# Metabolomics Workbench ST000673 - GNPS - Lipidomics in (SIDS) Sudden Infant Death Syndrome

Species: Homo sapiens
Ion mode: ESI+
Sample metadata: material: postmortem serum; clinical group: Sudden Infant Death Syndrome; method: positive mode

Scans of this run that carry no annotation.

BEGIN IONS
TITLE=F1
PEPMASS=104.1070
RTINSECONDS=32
58.0685 36
59.0759 3
60.0843 49
104.1089 100
END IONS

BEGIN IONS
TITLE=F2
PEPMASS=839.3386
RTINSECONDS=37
425.1375 26
453.1688 100
839.3419 15
END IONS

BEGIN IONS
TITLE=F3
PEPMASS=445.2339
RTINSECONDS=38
59.0633 28
105.0309 1
117.0683 2
194.1181 7
224.1134 2
252.0998 2
384.9542 2
385.0692 1
410.2450 2
445.2313 100
END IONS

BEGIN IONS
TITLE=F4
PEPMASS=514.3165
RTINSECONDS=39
55.0585 1
83.0875 2
100.1136 23
119.0861 10
135.0802 2
281.1389 2
295.1161 1
415.2111 20
514.3151 100
END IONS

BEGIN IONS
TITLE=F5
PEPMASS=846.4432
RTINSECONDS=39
119.0860 13
135.0808 4
281.1382 9
295.1171 3
397.2014 3
415.2104 100
432.2375 48
846.4399 21
END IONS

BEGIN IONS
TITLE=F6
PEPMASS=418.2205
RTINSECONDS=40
105.0671 2
108.0905 2
119.0862 34
120.0888 43
121.0915 11
122.0995 3
135.0816 7
201.1083 11
237.0981 2
251.1240 2
267.1123 2
287.1791 13
315.1344 2
316.1471 4
329.1104 6
330.1644 3
342.1237 4
343.1360 3
357.1555 6
358.1622 11
359.1588 5
385.1412 2
400.1646 7
401.1594 2
401.2164 80
401.3355 4
403.1860 7
418.2194 100
END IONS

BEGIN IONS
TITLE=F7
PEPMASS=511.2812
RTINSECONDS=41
97.0774 78
437.1893 6
453.1703 44
511.2829 100
END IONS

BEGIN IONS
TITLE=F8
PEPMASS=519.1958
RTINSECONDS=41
104.1080 96
105.1107 22
416.2200 3
437.1946 100
459.1731 5
478.1384 5
519.1946 16
END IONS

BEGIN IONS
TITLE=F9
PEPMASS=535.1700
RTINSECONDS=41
437.1976 4
453.1664 100
535.1713 13
END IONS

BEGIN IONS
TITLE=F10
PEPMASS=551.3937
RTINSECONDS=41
137.0707 10
415.2089 3
453.1658 100
542.8849 4
551.3937 22
END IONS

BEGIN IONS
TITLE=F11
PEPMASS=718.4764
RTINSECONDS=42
171.0963 2
171.1077 2
257.1741 13
304.1953 2
304.3026 2
371.2163 2
415.2124 6
427.2712 29
432.2299 3
437.1753 2
438.1964 2
453.1602 3
454.1815 2
513.3425 20
683.4355 66
701.4457 30
718.4736 100
END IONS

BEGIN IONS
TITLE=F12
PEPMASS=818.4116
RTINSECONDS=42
119.0863 11
135.0795 2
277.1025 3
281.1375 9
387.1776 19
404.2084 18
415.2135 100
432.2366 52
454.1704 4
683.4409 3
801.4747 4
818.4173 31
END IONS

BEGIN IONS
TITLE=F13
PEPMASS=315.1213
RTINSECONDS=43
88.1134 7
95.0791 2
96.0864 3
98.9762 4
105.0329 16
149.0597 100
176.9591 5
194.9600 10
214.1502 4
242.1881 9
244.2200 3
251.1147 4
254.9786 5
255.0564 3
256.0921 3
257.1887 2
279.2359 2
280.1942 2
280.2355 32
297.2403 4
298.2059 4
298.2363 4
298.2437 4
298.2717 8
315.1242 11
END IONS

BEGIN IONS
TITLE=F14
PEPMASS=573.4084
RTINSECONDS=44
89.0608 2
133.0865 3
145.1218 2
159.1123 5
159.1349 4
177.1112 2
233.0470 3
319.0831 4
379.1015 5
437.1935 21
453.1594 19
511.1267 5
513.1785 100
514.1712 6
556.4171 2
564.8966 7
573.4077 73
END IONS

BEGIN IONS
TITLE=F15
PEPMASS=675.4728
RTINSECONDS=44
59.0541 1
89.0611 2
101.0990 1
133.0869 3
145.1232 1
147.0986 1
159.1369 3
177.1137 1
189.1477 2
191.1281 2
203.1568 1
261.1230 4
261.2009 1
349.2486 1
393.2806 1
437.1928 30
438.2057 1
453.1683 1
454.3447 1
455.1637 1
460.2739 1
586.4011 1
614.4265 1
615.1918 3
616.1800 2
666.9585 5
667.4697 2
675.4767 100
END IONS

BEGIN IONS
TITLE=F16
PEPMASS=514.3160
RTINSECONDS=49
55.0572 1
83.0873 2
100.1133 25
119.0863 10
135.0805 3
281.1381 2
415.2112 23
454.1613 1
497.3704 1
514.3153 100
END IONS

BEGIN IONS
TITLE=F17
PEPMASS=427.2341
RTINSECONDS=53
59.0643 13
88.1166 1
100.1169 2
101.1052 1
241.1503 1
249.1087 1
262.9742 4
269.1372 1
344.9861 5
348.8268 3
355.8780 1
365.1988 6
367.0298 4
367.2295 4
408.9658 3
410.2499 5
410.3265 6
427.2357 100
END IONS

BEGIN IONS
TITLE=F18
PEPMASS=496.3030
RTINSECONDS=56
55.0624 1
83.0913 2
100.1130 16
119.0832 3
133.0658 1
133.0931 1
177.1142 1
197.1929 1
283.1738 2
365.1352 1
370.0819 2
397.1926 2
397.2090 2
409.2524 1
414.2688 1
435.1886 3
436.1484 1
436.1577 2
437.1777 1
437.1958 4
455.3211 1
479.3279 1
479.3617 2
479.4005 2
479.4747 2
496.3050 100
END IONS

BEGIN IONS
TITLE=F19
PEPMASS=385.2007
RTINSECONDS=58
59.0639 11
88.1143 5
105.0691 3
119.0887 3
129.0693 2
133.0649 100
233.1129 3
237.9519 3
251.1260 51
296.9330 7
325.1741 7
368.2596 14
368.3842 7
385.2041 37
END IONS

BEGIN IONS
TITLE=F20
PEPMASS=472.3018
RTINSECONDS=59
74.1001 14
88.0772 11
88.1141 38
95.0479 3
153.0942 6
303.1575 4
343.1689 9
391.3431 9
455.2654 100
END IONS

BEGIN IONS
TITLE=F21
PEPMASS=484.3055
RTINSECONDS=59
59.0517 3
83.0863 4
88.0780 2
88.1140 22
100.1137 13
103.0721 1
115.1142 4
133.0761 2
145.1237 1
159.1423 3
173.1514 4
175.1518 1
251.1252 5
389.3404 2
395.3335 2
403.3528 24
413.3459 19
424.1229 3
431.3270 1
431.3522 26
449.3576 21
467.3706 48
467.4081 1
484.3065 100
END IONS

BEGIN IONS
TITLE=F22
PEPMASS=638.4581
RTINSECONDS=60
57.0706 1
59.0519 1
59.0577 1
101.0594 1
115.1101 1
133.0873 2
145.1211 1
147.1015 3
159.1363 3
173.1528 2
175.1317 1
184.0702 1
203.1666 2
217.1829 1
249.1785 2
339.2374 2
361.2780 2
363.2740 2
381.2568 1
498.3505 1
572.3898 1
603.2744 2
603.3025 2
620.1891 1
621.3109 5
629.9269 2
629.9424 5
638.4555 100
END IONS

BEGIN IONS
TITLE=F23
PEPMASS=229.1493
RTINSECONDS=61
59.0623 4
67.0578 5
70.0723 3
84.0478 8
96.0922 7
127.0889 7
127.9533 15
128.0675 8
129.0517 4
142.0856 12
151.0755 5
170.0167 10
170.0995 5
170.1189 2
187.1039 8
187.1424 27
210.9890 11
211.1352 19
229.1522 100
END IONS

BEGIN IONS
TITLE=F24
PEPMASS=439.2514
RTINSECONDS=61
88.1144 35
99.0885 18
119.0854 100
133.0657 54
134.0888 15
240.1483 28
254.0995 28
256.9694 14
261.1060 7
261.1184 35
338.2199 24
421.3291 9
422.3582 73
439.2573 45
END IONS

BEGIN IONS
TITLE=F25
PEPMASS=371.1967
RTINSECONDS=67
58.8877 3
59.0644 100
88.1089 18
101.0569 9
119.0836 8
129.0527 18
133.0826 2
165.0907 7
185.1287 18
215.1309 5
259.1834 6
259.1964 6
312.1901 10
353.2746 7
354.2370 3
354.3485 24
371.1936 84
END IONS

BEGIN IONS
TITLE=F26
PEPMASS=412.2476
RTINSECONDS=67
83.0873 4
88.1128 17
100.1138 52
123.1195 5
137.0942 3
189.1670 4
325.2821 26
352.1732 8
359.2848 11
395.2465 3
395.3903 17
412.2456 100
END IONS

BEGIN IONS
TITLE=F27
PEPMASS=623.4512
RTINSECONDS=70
59.0528 2
89.0602 2
115.1133 2
133.0854 3
145.1217 3
147.1033 3
159.1381 6
175.1348 1
184.0777 1
191.1288 2
203.1655 2
217.1779 1
247.1880 1
249.1666 2
322.2552 1
327.0860 1
328.0848 1
466.2350 1
525.8242 1
561.8276 1
565.1811 3
579.2484 1
588.4031 10
588.4247 2
614.9358 11
615.4601 2
621.4598 2
623.4531 100
END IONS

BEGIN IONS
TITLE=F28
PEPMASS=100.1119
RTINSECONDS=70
53.0081 3
53.0415 5
54.9026 2
55.0580 100
58.0709 3
59.0631 4
83.0874 88
100.1148 90
END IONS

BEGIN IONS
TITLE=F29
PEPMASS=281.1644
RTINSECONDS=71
67.0589 3
81.0747 4
84.0815 8
85.0381 3
114.0284 3
121.0396 11
122.0320 4
123.1113 4
127.0861 7
149.0221 58
150.0263 68
151.0279 100
159.0034 4
169.0371 6
180.1064 4
185.0573 4
197.0855 5
198.0428 3
198.1605 14
203.0516 6
206.0958 3
207.0912 15
221.0276 7
222.1544 2
225.0942 10
239.1419 10
239.1532 3
264.1641 4
END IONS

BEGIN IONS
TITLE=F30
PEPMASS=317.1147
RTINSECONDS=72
59.0641 1
83.0884 2
98.9760 12
109.0998 4
150.1340 3
194.0184 4
213.2343 5
256.8811 5
256.9634 46
257.0010 5
264.2404 8
282.2536 15
299.1512 1
300.1884 6
300.2660 6
300.2911 6
317.1146 100
END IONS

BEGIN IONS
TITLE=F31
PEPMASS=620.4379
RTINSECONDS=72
185.1149 2
315.2133 8
329.2360 9
343.2458 3
357.2621 6
423.2677 4
441.2837 5
499.3192 18
527.3516 16
585.3962 100
603.4058 11
603.4241 3
620.4313 48
END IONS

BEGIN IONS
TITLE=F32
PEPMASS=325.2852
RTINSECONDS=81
55.0584 1
85.0434 2
88.1133 10
97.1019 1
98.9779 1
100.1113 3
121.1094 2
163.1533 3
175.1113 9
180.1747 10
196.1445 2
199.0688 1
208.1673 31
220.9721 2
223.1177 4
224.1050 1
224.1262 1
224.1748 2
226.1789 5
238.1578 3
265.1167 2
283.1610 2
283.1853 3
289.2497 3
307.2664 5
308.2562 16
308.2817 4
325.2837 100
END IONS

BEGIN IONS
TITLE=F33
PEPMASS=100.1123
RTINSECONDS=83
53.0446 5
55.0574 100
83.0877 78
100.1146 87
END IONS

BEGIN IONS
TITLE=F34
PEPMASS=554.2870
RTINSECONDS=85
88.1171 2
354.2878 3
413.2686 96
453.1537 4
494.1502 3
494.2283 5
501.4006 10
519.3804 4
519.4008 7
537.4141 9
554.2855 100
END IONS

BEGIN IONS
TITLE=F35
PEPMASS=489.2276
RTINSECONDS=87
59.0632 17
88.1102 1
105.0698 8
119.0469 2
119.0890 2
120.0887 2
267.1153 1
341.1351 3
369.1017 2
369.1708 2
383.1384 4
384.9773 1
409.1790 1
416.2077 3
427.0557 2
429.1568 6
429.1729 5
436.3783 2
445.1932 2
471.3389 1
472.2680 3
472.2880 2
472.3103 12
472.3798 1
489.2278 100
END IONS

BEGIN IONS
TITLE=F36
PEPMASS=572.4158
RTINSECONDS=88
86.0994 1
88.0789 1
88.1127 25
184.0733 4
295.2222 1
371.2165 1
510.1870 1
512.1115 2
512.1929 1
528.2013 1
537.3835 1
555.2884 1
555.4348 1
570.6021 1
572.4198 100
END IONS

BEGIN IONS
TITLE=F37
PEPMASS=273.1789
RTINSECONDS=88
57.0701 2
59.0636 9
69.0732 1
76.0382 2
88.1160 7
100.0782 2
155.0786 3
171.1107 1
185.9984 2
214.1442 6
228.2083 2
238.1543 5
256.2370 6
256.2558 11
273.1768 100
END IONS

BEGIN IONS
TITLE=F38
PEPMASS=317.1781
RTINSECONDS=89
86.0969 1
88.1103 1
89.1121 1
98.9707 4
128.9554 3
142.0838 1
147.0475 1
154.9389 2
196.9598 2
214.9478 2
215.1057 4
256.9629 24
258.2528 1
272.2019 3
282.2526 3
299.2650 5
317.1795 100
END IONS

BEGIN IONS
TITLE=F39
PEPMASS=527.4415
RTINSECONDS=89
59.0634 13
328.2085 3
371.8216 5
527.4453 100
END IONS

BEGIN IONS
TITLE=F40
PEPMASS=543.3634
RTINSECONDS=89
59.0651 44
104.1114 13
156.1324 28
456.2884 42
484.2488 100
END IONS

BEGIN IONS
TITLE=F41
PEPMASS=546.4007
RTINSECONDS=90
89.0630 3
121.0638 2
124.9969 2
133.0841 4
166.0647 2
177.1173 3
184.0727 66
221.1394 3
291.2308 7
317.1772 2
335.2546 7
403.2355 8
528.3237 3
528.3426 7
529.3697 32
546.3983 100
END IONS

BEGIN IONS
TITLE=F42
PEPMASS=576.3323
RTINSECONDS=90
88.1132 69
455.1908 17
489.2282 11
496.4191 11
513.3538 17
516.2296 11
559.3710 6
576.3387 100
END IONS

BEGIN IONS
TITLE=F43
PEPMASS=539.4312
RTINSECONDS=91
259.0036 5
379.2823 14
391.1425 10
391.3524 22
407.3218 14
438.1945 8
457.3966 6
467.3740 11
479.2943 4
485.3823 4
503.3945 16
503.4129 7
504.4129 19
521.4154 100
522.4357 17
539.4335 56
END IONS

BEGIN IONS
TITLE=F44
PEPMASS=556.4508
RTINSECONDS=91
89.0580 4
129.0551 2
133.0845 5
177.1143 5
223.1639 3
265.1610 2
319.2571 3
327.2014 2
343.2640 6
361.2716 4
371.2271 27
375.3579 5
379.2755 5
379.2924 3
391.3544 9
393.3695 2
405.3708 6
415.2839 11
457.3936 2
467.3861 8
485.3949 6
503.4070 26
521.4171 100
539.4274 40
END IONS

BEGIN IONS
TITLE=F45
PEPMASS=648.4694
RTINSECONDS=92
171.1014 3
185.1154 3
257.1763 6
271.1909 8
343.2498 13
357.2635 14
441.2815 7
527.3564 52
613.4299 100
631.4417 31
648.4684 66
END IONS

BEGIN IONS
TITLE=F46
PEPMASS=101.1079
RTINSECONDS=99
55.0597 6
55.0692 1
56.0596 3
56.0659 2
59.0646 43
60.0465 3
60.0553 1
84.0909 11
101.1097 100
END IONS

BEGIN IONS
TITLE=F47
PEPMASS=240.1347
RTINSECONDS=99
73.0294 3
84.0838 4
85.0413 26
88.1138 2
98.9747 2
98.9784 4
115.0845 2
121.0304 6
127.0872 51
149.0159 2
149.0220 4
155.1175 3
156.0731 4
157.9791 5
158.0144 10
163.0395 4
170.0987 3
180.9826 19
183.1108 4
195.1253 7
198.0946 2
198.1244 2
198.1400 5
198.1581 2
199.0114 5
222.1258 2
223.1222 5
240.1353 100
END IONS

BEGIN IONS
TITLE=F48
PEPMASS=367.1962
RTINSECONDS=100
83.0894 1
88.1129 10
127.0847 1
192.0448 2
259.1109 3
279.1159 4
280.0963 9
284.1278 4
321.1814 4
322.9659 2
350.2367 1
367.1971 100
END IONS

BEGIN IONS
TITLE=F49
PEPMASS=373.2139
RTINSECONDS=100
59.0615 1
119.0872 1
134.0685 2
145.0961 3
159.1139 3
160.1241 12
177.1282 13
254.1142 4
263.2292 3
271.9427 17
289.9588 5
299.1565 6
310.8742 5
355.2295 7
356.1170 12
356.1398 3
356.1931 7
356.2810 3
373.2126 100
END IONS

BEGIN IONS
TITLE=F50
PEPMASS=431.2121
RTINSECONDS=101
67.0558 1
85.0638 1
88.1093 1
103.0891 1
140.9856 2
149.0315 2
161.0739 2
161.0913 3
225.0447 11
225.0636 2
225.0736 2
233.1111 1
348.1404 3
349.2170 2
413.3101 1
414.2891 2
431.2116 100
END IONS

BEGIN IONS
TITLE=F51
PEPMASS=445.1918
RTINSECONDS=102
85.0325 1
91.0537 2
147.1191 3
223.0475 6
257.0390 9
279.1096 9
335.1801 6
384.9533 1
389.1224 30
389.1380 4
428.3175 3
445.1886 100
END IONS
